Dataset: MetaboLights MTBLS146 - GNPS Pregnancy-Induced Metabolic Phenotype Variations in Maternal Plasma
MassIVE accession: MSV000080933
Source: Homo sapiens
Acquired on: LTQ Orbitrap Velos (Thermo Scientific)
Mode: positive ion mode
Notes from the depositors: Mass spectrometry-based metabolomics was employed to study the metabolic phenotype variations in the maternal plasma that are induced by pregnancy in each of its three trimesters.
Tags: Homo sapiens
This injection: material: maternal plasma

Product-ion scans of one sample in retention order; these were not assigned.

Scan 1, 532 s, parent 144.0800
126.0800; 5
116.8522; 100
112.1292; 18
100.1112; 5
99.0676; 25
88.1006; 4
84.0636; 4
83.0763; 4

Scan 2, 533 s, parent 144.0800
128.1249; 5
127.1305; 61
126.1405; 28
117.1555; 100
112.0879; 22
103.0932; 5
101.0260; 19
98.0576; 47
85.0693; 8

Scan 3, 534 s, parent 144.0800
127.1179; 100
126.1438; 36
116.0920; 26
112.9594; 34
112.1372; 94
109.1161; 4
101.0611; 21
97.0767; 9

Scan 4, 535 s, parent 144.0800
128.1415; 5
127.1340; 100
126.0600; 18
117.1037; 14
116.1408; 9
112.1352; 70
111.0660; 7
109.0128; 4
103.0475; 4
102.0938; 5
101.0488; 18
100.0982; 8
99.1168; 32
88.0714; 3
86.1116; 2
85.0390; 6
54.9408; 4

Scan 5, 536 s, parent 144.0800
129.9296; 4
128.0541; 4
127.0947; 100
126.0944; 23
117.8415; 2
115.0504; 11
114.0960; 6
113.1350; 4
111.1249; 11
109.1429; 2
108.1212; 4
102.0949; 9
101.0044; 26
99.0987; 54
97.0737; 4
91.0440; 2
88.1116; 12
85.0734; 6
84.0655; 12
74.0993; 3

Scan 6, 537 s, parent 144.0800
127.0353; 100
126.0851; 35
117.0608; 13
115.0798; 5
114.0969; 3
113.0805; 14
112.1015; 83
109.1043; 7
102.0843; 15
101.0784; 27
100.1298; 10
99.0623; 28
88.1113; 13
85.0865; 9

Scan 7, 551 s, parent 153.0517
139.0726; 5
136.1053; 13
135.1488; 90
125.1080; 62
121.0379; 100
111.0811; 17
110.1419; 3
97.0792; 6
83.0966; 5
81.1161; 6

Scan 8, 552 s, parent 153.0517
139.1511; 6
136.1299; 7
135.0677; 80
125.0775; 67
123.1199; 4
121.0638; 100
111.1332; 18
107.1286; 14
95.1250; 6
83.0917; 5

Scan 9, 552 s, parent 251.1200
233.1248; 14
223.0235; 100
218.9887; 15
209.0632; 6
207.0203; 4
206.1712; 2
205.1074; 9
191.0743; 5

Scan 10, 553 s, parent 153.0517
139.1308; 6
138.0963; 2
137.1637; 2
136.0884; 7
135.0574; 88
125.0699; 71
121.0351; 100
116.9016; 3
111.0577; 18
110.1338; 4
109.1488; 12
107.1006; 22
95.0927; 6
79.0700; 3

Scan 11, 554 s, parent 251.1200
237.1446; 3
233.1265; 12
223.0356; 100
219.0290; 19
215.2333; 2
209.1625; 3
207.0246; 5
204.9831; 8
190.9303; 5

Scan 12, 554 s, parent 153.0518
138.9783; 9
136.1440; 4
135.1241; 87
125.0296; 61
124.1356; 4
123.0605; 2
122.0790; 2
121.0616; 100
111.1185; 19
109.1360; 7
107.0641; 15
97.0866; 9
95.0964; 5
93.1024; 11
79.1040; 3

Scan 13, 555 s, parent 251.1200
237.0893; 2
233.1719; 12
223.0403; 100
218.9887; 17
209.0157; 3
207.0245; 6
206.1563; 3
204.9511; 9
191.0033; 5

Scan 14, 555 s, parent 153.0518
139.0256; 8
138.1008; 3
137.1306; 3
136.0520; 4
135.0504; 92
130.0367; 3
125.0575; 60
123.1236; 3
122.1399; 6
121.0463; 100
111.1484; 15
110.1248; 4
109.1131; 6
107.0784; 17
83.0887; 8
81.0931; 5

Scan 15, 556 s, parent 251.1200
236.7453; 3
233.1352; 14
223.0410; 100
218.9876; 14
209.0414; 4
207.0194; 5
206.1377; 3
205.1004; 7
191.0527; 7

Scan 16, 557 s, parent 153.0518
139.1503; 8
136.1762; 4
135.0872; 83
126.0549; 2
125.1101; 61
123.1199; 3
121.9746; 2
121.0966; 100
117.0547; 4
109.1217; 9
107.1113; 17
83.1160; 8

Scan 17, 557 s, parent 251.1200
237.1833; 2
233.1618; 13
223.0283; 100
219.1075; 19
209.0712; 4
207.0395; 5
206.1176; 2
205.0861; 8
190.9869; 5

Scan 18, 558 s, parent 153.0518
139.1263; 8
136.0442; 5
135.0809; 86
125.0828; 51
124.1228; 3
123.0299; 5
122.0841; 2
121.0313; 100
111.1183; 22
95.1187; 5
93.0772; 9
83.0537; 4

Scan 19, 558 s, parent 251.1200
236.9930; 2
233.1218; 13
223.0139; 100
218.9734; 18
209.0127; 5
207.0001; 5
204.9866; 8
190.9144; 5

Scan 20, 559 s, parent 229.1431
211.7675; 4
211.1200; 100
201.0407; 5
197.0563; 7
193.1523; 12
187.1630; 4
186.0436; 2
185.0912; 4
183.1789; 3
147.0767; 44
141.1429; 4
129.1031; 40
111.1167; 9

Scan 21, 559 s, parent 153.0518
139.0544; 8
136.0822; 6
135.0747; 78
134.0691; 2
125.0729; 43
123.0933; 4
121.0329; 100
111.0898; 17
109.0842; 9
107.1009; 16
93.0919; 7
83.1039; 4
69.0877; 2

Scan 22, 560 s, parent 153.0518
139.0439; 8
136.0699; 6
135.0779; 79
125.0746; 40
123.1325; 3
121.0602; 100
111.1330; 11
109.1151; 7
97.0931; 5
95.1026; 4
81.1146; 2
79.0810; 3

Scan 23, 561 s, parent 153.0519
138.9801; 7
136.1656; 5
135.0505; 73
125.0964; 47
121.0114; 100
111.1038; 15
109.0693; 7
107.0945; 17
97.0867; 4
95.1322; 3
93.1286; 11
81.1130; 3

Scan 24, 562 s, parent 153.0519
139.1216; 5
136.1458; 5
135.0510; 83
125.0890; 42
123.0355; 5
121.0482; 100
111.0680; 15
110.1499; 4
109.1315; 7
107.0557; 14
95.0552; 3
93.1164; 10
83.0694; 4

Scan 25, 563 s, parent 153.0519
139.0059; 8
136.1727; 7
135.1692; 65
125.0547; 42
123.1147; 6
121.0736; 100
111.0970; 16
109.0822; 6
95.1108; 7
93.0770; 12

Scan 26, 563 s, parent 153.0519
139.1744; 5
135.1209; 62
126.0643; 2
125.0989; 42
123.1201; 6
122.0282; 2
121.0735; 100
111.1107; 17
95.1135; 6
93.0934; 9

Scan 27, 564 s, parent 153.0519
139.0560; 6
136.1206; 3
135.1021; 79
125.0782; 41
123.0904; 3
121.0477; 100
109.1328; 10
107.1327; 17
97.1024; 3
93.1089; 12
83.0679; 6

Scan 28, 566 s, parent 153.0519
139.1192; 9
136.1106; 7
135.0945; 88
125.1514; 59
123.0210; 4
121.0976; 100
111.1245; 16
109.1177; 11

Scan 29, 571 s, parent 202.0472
187.1261; 4
186.1702; 9
185.1021; 7
184.0773; 100
174.1319; 14
173.0832; 6
171.9663; 13
170.1388; 10
166.1461; 7
160.1272; 9
159.2083; 8
158.1519; 7
157.1724; 5
156.1441; 43
154.1303; 2
146.1713; 5
145.1308; 3
144.1120; 3
132.1343; 3
130.0727; 54
129.0364; 21
121.9601; 5
113.1412; 2
112.0872; 7
98.1031; 13

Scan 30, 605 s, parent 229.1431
211.1551; 100
201.0694; 4
199.1515; 2
197.0929; 7
193.1406; 12
187.1790; 3
186.0647; 5
183.0527; 4
147.0987; 42
129.1028; 37
111.1164; 5

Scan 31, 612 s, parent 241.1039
226.2154; 10
225.1575; 14
224.2546; 4
223.1552; 63
222.0927; 9
218.7706; 3
214.1595; 4
213.0789; 36
212.1054; 11
211.0733; 7
209.1782; 100
208.1040; 8
205.1114; 12
201.2221; 4
199.2019; 8
198.1399; 11
197.0321; 20
196.1275; 4
195.1266; 19
191.1404; 8
189.9397; 3
182.9903; 7
181.1270; 13
173.1823; 4
169.0119; 5
167.2171; 5
155.1422; 7
153.2025; 3
151.1888; 3
149.1314; 4
147.1667; 3
143.1501; 4
135.1381; 4
131.1332; 18
125.1555; 3
111.1350; 2

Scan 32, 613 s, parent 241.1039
227.0496; 6
226.1520; 10
225.1310; 11
224.1779; 7
223.1284; 98
222.1014; 23
214.2252; 5
212.9801; 31
212.1654; 8
211.1421; 13
210.0865; 7
209.0955; 100
208.1057; 8
205.1926; 12
199.1560; 6
198.0981; 13
197.0858; 31
196.1171; 6
195.1599; 29
194.0448; 19
185.1751; 10
181.0800; 31
180.1054; 36
179.1982; 11
177.0932; 5
173.1678; 6
171.1924; 4
163.1422; 5
157.1155; 5
155.0943; 6
153.0734; 7
152.0027; 8
132.1380; 12
131.1680; 8
129.0722; 4
126.9690; 5

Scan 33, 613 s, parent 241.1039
227.1679; 4
226.1911; 9
225.1309; 7
224.1529; 4
223.1407; 100
222.1551; 67
221.0982; 8
214.1423; 4
213.0989; 16
212.2096; 5
211.1156; 6
210.0261; 3
209.1105; 53
208.1549; 6
205.1946; 9
199.1895; 6
198.1497; 8
197.0962; 33
196.1681; 4
195.1058; 42
194.0930; 38
193.1771; 16
191.1959; 4
185.1711; 3
184.2202; 3
183.1546; 2
181.1066; 52
180.0944; 59
179.1267; 30
177.1682; 5
167.2133; 3
155.1919; 3
152.1006; 2
135.1372; 3
133.1731; 2
131.1483; 10

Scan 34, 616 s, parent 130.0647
113.0920; 35
111.1514; 4
102.1206; 53
101.1070; 8
100.1329; 5
97.0687; 3
95.0058; 3
91.0831; 3
88.0716; 24
86.9420; 72
86.1219; 20
85.1119; 15
74.0624; 100
72.1047; 3
58.0400; 5

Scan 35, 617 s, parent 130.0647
112.0989; 21
103.0466; 10
101.0614; 3
99.0875; 5
98.1370; 16
97.1153; 2
88.1054; 15
86.9745; 39
86.0920; 17
85.1121; 13
84.0627; 100
70.0818; 5

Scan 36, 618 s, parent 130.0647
112.0800; 33
101.0599; 2
100.0478; 3
99.0902; 12
98.0227; 15
87.0742; 52
86.0009; 11
84.0795; 100
82.0955; 4
74.0955; 96

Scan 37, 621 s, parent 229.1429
212.1982; 2
211.1183; 100
201.0785; 6
200.2210; 2
197.1210; 7
193.1358; 11
187.1781; 5
185.0727; 3
147.0690; 40
141.0839; 4
129.1016; 35
111.0727; 5
83.0712; 5

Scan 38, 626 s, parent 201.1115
184.0724; 2
183.0987; 100
173.1133; 8
169.0770; 5
159.2085; 4
157.1958; 2
155.1740; 3
153.1707; 2
145.1659; 4
129.0905; 84
111.1164; 23

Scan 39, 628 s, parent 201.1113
186.2077; 2
184.1612; 2
183.1078; 100
174.0777; 3
173.1955; 6
169.1507; 6
159.1280; 5
155.0757; 3
147.0861; 6
145.1720; 3
131.1586; 2
129.0792; 91
111.0627; 27

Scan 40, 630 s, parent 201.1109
184.1315; 3
183.1324; 100
174.0853; 4
173.1241; 7
169.1354; 7
165.0601; 3
159.0463; 6
157.1483; 5
156.1191; 2
155.1503; 4
147.0776; 9
145.1456; 4
129.0972; 94
111.0984; 27
